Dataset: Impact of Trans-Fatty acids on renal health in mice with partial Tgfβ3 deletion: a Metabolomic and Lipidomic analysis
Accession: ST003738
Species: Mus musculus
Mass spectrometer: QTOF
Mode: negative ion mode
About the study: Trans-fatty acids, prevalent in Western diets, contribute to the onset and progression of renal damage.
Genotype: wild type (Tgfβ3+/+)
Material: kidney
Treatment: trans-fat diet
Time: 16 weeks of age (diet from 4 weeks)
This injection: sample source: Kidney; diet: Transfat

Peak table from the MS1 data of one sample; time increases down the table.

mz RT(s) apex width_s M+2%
170.911 1509 1.2e3 208 -
89.918 1509 1.2e3 69 -
236.948 1510 1.2e3 25 -
562.970 1511 1.1e3 63 -
225.915 1511 1.1e3 16 -
591.768 1513 1.0e3 114 -
124.931 1513 1.0e3 58 -
325.904 1514 1.4e3 406 -
365.889 1514 1.3e3 123 -
233.941 1514 1.2e3 19 -
116.929 1514 1.1e3 11 -
662.963 1514 1.1e3 35 -
626.969 1514 9.7e2 11 -
344.862 1515 1.1e3 43 -
826.957 1515 1.0e3 20 -
432.182 1515 9.8e2 42 -
318.892 1516 1.0e3 5 -
154.991 1516 1.0e3 9 -
672.780 1516 9.7e2 44 -
178.977 1517 1.3e3 14 -
233.946 1518 1.1e3 20 -
294.882 1519 1.0e3 19 -
184.920 1520 1.1e3 77 -
995.939 1521 1.9e3 727 -
418.847 1521 1.2e3 245 -
157.931 1521 1.2e3 116 -
203.889 1522 1.2e3 22 -
478.825 1522 1.0e3 65 -
225.897 1524 1.2e3 76 -
303.915 1524 1.1e3 6 -
340.985 1524 1.1e3 41 -
205.984 1524 9.9e2 36 -
850.951 1525 1.1e3 95 -
686.759 1525 1.0e3 50 -
276.897 1526 1.5e3 31 -
236.929 1526 1.4e3 36 -
328.956 1526 1.2e3 13 -
233.930 1526 1.1e3 7 -
888.116 1526 1.0e3 16 -
151.895 1527 1.3e3 63 -
